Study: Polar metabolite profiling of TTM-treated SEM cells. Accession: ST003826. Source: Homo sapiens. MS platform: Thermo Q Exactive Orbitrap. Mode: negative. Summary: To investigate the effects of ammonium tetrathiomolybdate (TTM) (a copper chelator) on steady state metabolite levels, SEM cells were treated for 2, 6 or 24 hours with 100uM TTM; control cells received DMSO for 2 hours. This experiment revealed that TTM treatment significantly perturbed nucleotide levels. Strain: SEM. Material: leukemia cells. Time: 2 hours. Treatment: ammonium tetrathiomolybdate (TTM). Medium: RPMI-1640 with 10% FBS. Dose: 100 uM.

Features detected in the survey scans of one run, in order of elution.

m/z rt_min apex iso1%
343.030 11.46 9.2e5 -
252.998 11.46 6.0e5 -
291.053 11.46 2.1e5 -
334.046 11.48 2.0e6 -
345.046 11.48 1.8e6 -
272.041 11.48 8.1e5 -
212.020 11.48 6.9e5 -
134.047 11.48 4.5e5 -
304.067 11.48 2.7e5 -
351.018 11.48 2.5e5 -
371.083 11.48 2.0e5 -
390.981 11.50 3.7e5 -
448.969 11.50 2.4e5 -
424.041 11.52 1.5e6 -
407.027 11.52 7.9e5 -
439.034 11.52 5.6e5 -
292.067 11.52 5.5e5 -
165.046 11.52 3.1e5 -
380.052 11.52 2.9e5 -
199.024 11.52 2.7e5 -
261.061 11.52 2.6e5 -
237.999 11.52 2.5e5 -
396.031 11.52 2.4e5 -
406.043 11.52 2.4e5 -
440.997 11.52 2.3e5 -
336.046 11.54 8.6e5 -
183.004 11.54 2.6e5 -
303.072 11.54 2.4e5 -
165.031 11.54 2.3e5 -
250.949 11.56 3.0e6 -
441.049 11.56 1.2e6 15
381.048 11.56 1.1e6 -
180.023 11.56 4.8e5 -
308.062 11.56 4.4e5 -
497.058 11.56 4.4e5 -
168.981 11.56 4.3e5 -
465.068 11.56 3.7e5 -
417.051 11.56 3.4e5 -
450.088 11.56 3.4e5 -
230.975 11.56 3.0e5 -
395.027 11.58 2.1e6 -
87.009 11.58 1.6e6 -
309.015 11.58 1.5e6 -
100.988 11.58 1.4e6 -
336.057 11.58 1.2e6 16
276.072 11.58 1.1e6 -
88.983 11.58 6.9e5 -
394.031 11.58 6.7e5 -
301.056 11.58 6.7e5 -
377.016 11.58 5.9e5 -
113.024 11.58 5.5e5 -
134.047 11.58 4.8e5 -
88.965 11.58 4.6e5 -
338.966 11.58 4.5e5 -
144.945 11.58 3.9e5 -
275.021 11.58 3.5e5 -
162.004 11.58 2.8e5 -
366.036 11.58 2.7e5 -
380.027 11.58 2.6e5 -
413.002 11.58 2.6e5 -
383.063 11.58 2.6e5 -
346.049 11.58 2.4e5 -
212.952 11.58 2.3e5 -
353.072 11.58 2.2e5 -
304.011 11.58 2.1e5 -
328.927 11.60 2.4e6 12
215.983 11.60 5.3e5 -
323.006 11.60 4.7e5 -
411.039 11.60 4.1e5 -
494.077 11.60 3.2e5 -
392.976 11.60 2.5e5 -
241.035 11.60 2.3e5 -
385.041 11.60 2.3e5 -
259.984 11.60 2.2e5 -
274.056 11.60 2.2e5 -
481.063 11.60 2.0e5 -
303.999 11.62 2.6e6 -
426.057 11.62 1.9e6 -
161.026 11.62 9.7e5 -
443.013 11.62 8.6e5 -
186.969 11.62 6.3e5 -
352.981 11.62 5.8e5 -
165.047 11.62 4.8e5 -
292.960 11.62 2.9e5 -
158.009 11.62 2.6e5 -
248.973 11.62 2.5e5 -
333.082 11.62 2.3e5 -
322.971 11.63 3.1e6 8
299.916 11.63 2.8e6 28
222.936 11.63 2.7e6 -
221.943 11.63 2.7e6 -
276.004 11.63 2.6e6 -
300.913 11.63 2.2e6 -
216.979 11.63 1.9e6 -
261.005 11.63 1.5e6 -
226.932 11.63 1.5e6 -
245.010 11.63 1.4e6 -
232.014 11.63 1.3e6 -
367.032 11.63 1.2e6 -
131.998 11.63 1.1e6 -
396.046 11.63 1.1e6 -
154.947 11.63 1.1e6 -
149.954 11.63 9.9e5 -
418.959 11.63 9.0e5 -
340.981 11.63 8.5e5 -
134.975 11.63 6.3e5 -
205.016 11.63 5.8e5 -
114.984 11.63 5.3e5 -
364.051 11.63 4.9e5 36
260.009 11.63 4.8e5 -
244.014 11.63 4.4e5 -
165.034 11.63 4.0e5 -
220.948 11.63 3.9e5 -
206.960 11.63 3.7e5 -
205.983 11.63 3.7e5 -
191.036 11.63 3.6e5 -
173.026 11.63 3.3e5 -
416.943 11.63 3.2e5 -
310.049 11.63 3.2e5 -
457.023 11.63 2.6e5 -
166.965 11.63 2.5e5 -
305.061 11.63 2.3e5 -
372.057 11.63 2.0e5 -
235.026 11.65 1.0e6 -
241.994 11.65 4.6e5 -
290.947 11.65 3.6e5 -
617.152 11.65 2.1e5 -
376.894 11.67 9.3e5 -
90.992 11.69 3.7e6 -
221.939 11.69 3.0e6 -
203.983 11.69 1.5e6 -
200.965 11.69 1.3e6 -
178.983 11.69 1.2e6 -
202.941 11.69 6.9e5 -
388.948 11.69 3.6e5 -
148.033 11.69 3.0e5 -
588.074 11.69 2.4e5 -
222.943 11.71 1.6e6 -
310.971 11.71 4.9e5 -
186.965 11.71 4.5e5 -
447.077 11.71 3.3e5 -
338.072 11.71 3.1e5 -
166.975 11.71 2.7e5 -
236.041 11.73 7.6e5 -
273.061 11.73 2.2e5 -
88.991 11.75 2.6e6 -
288.036 11.75 6.6e5 -
88.992 11.75 5.1e5 -
88.982 11.75 4.4e5 -
282.956 11.75 3.9e5 -
714.981 11.75 2.8e5 -
432.984 11.75 2.3e5 -
110.970 11.77 1.2e6 -
402.995 11.77 9.9e5 -
88.992 11.77 9.3e5 -
78.959 11.79 2.5e5 -
297.046 11.79 2.2e5 -
321.008 11.81 8.1e5 -
204.015 11.81 2.8e5 -
393.981 11.81 2.8e5 -
140.983 11.81 2.4e5 -
191.010 11.81 2.4e5 -
404.083 11.81 2.1e5 -
326.051 11.81 2.1e5 -
210.972 11.83 3.2e6 -
138.970 11.83 1.3e6 -
209.976 11.83 7.9e5 -
362.993 11.83 6.6e5 -
504.943 11.83 5.1e5 -
211.971 11.83 2.2e5 -
425.093 11.85 6.9e5 -
363.093 11.85 4.7e5 -
243.050 11.85 3.2e5 -
392.083 11.85 2.9e5 -
221.019 11.85 2.3e5 -
362.072 11.85 2.0e5 -
192.023 11.87 2.9e6 -
442.017 11.87 6.8e5 -
235.009 11.87 3.3e5 -
312.942 11.87 3.1e5 -
228.998 11.87 2.3e5 -
240.998 11.87 2.2e5 -
278.051 11.89 9.1e5 -
282.993 11.89 8.0e5 -
170.993 11.89 3.3e5 -
140.983 11.89 3.0e5 -
380.083 11.91 1.6e6 15
335.006 11.91 1.2e6 -
245.993 11.91 8.6e5 -
214.035 11.91 8.6e5 -
353.053 11.91 8.1e5 -
209.009 11.91 6.0e5 -
323.042 11.91 4.9e5 -
336.093 11.91 3.4e5 -
424.053 11.91 2.6e5 -
182.993 11.91 2.6e5 -
142.014 11.91 2.4e5 -
281.996 11.91 2.3e5 -
269.040 11.91 2.2e5 -
320.062 11.93 5.3e5 -
